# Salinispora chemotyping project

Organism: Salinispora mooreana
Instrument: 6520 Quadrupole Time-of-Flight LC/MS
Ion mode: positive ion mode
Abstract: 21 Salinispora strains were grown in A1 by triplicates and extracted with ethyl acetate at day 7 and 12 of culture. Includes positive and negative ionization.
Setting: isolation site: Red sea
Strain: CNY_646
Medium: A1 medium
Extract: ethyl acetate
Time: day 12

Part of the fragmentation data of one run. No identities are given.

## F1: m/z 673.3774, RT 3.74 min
#Ion m/z,Relative
177.0892,100
177.1450,5
206.8058,2
207.1014,71
207.1424,5
329.1931,13

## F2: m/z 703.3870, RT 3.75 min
#Ion m/z,Relative
177.0847,7
207.0990,14
283.1492,35
283.1779,4
283.3339,5
284.1546,11
359.2059,80
359.2596,4
359.7789,2
360.2002,10
673.3641,4
699.2177,2
699.6202,4
703.3887,100

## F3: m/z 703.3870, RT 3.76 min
#Ion m/z,Relative
177.0890,37
207.0981,100
207.1413,5
254.1367,13
283.1555,29
284.1533,24
286.7006,4

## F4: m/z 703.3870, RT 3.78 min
#Ion m/z,Relative
177.0879,23
178.0969,36
191.1042,78
191.1745,7
207.1005,100
207.1513,6
208.1024,37
253.1413,52
283.1504,40

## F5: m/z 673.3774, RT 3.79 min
#Ion m/z,Relative
137.0000,7
139.8699,4
176.0800,12
177.0880,6
207.0995,11
207.1112,5
281.8709,6
283.1493,100
283.2285,5
283.7989,11
284.2619,5
291.2016,3
359.1979,7

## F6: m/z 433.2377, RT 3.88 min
#Ion m/z,Relative
119.0479,6
137.0593,29
234.9552,2
235.0037,4
235.0378,100
235.0956,2
235.1530,4
236.0395,10
253.8284,2
263.0716,7
268.3270,3
325.1960,5
415.2246,14

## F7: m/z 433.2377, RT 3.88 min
#Ion m/z,Relative
110.0654,13
111.1171,7
119.0467,18
137.0592,100
137.0957,4
137.1100,4
137.9506,6
177.0889,23
207.1012,8
235.0362,100
235.0971,2
235.2009,2
235.2331,4
236.0384,8
236.0556,5
263.0727,10
371.2484,7

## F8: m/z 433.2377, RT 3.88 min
#Ion m/z,Relative
109.0609,9
109.0743,4
109.1392,3
119.0468,13
123.0474,10
137.0588,100
156.0746,16
156.0903,4
177.0291,13
182.2370,4
217.2221,7
239.1239,20
239.1516,4
354.3212,3

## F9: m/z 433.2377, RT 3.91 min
#Ion m/z,Relative
119.0876,8
137.0613,91
138.0461,13
138.0653,14
177.0948,2
179.0101,10
234.1935,2
235.0377,100
235.0872,4
236.0409,8
236.0663,5
252.2672,3
283.1752,3
339.2306,10
346.1746,3

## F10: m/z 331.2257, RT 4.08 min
#Ion m/z,Relative
139.0291,30
139.0822,5
207.0912,12
310.8683,2
331.2270,100

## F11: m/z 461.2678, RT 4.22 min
#Ion m/z,Relative
123.0474,9
124.0838,7
165.0910,37
166.0924,7
249.0557,12
263.0303,12
263.0693,100
264.0690,26
264.1183,4

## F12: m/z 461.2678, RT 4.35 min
#Ion m/z,Relative
137.0577,71
234.0710,7
235.0355,42
235.0519,10
235.9327,9
236.8797,19
247.1209,13
249.0506,79
249.1598,5
263.0715,100
263.1482,5
315.0049,9
344.9391,6
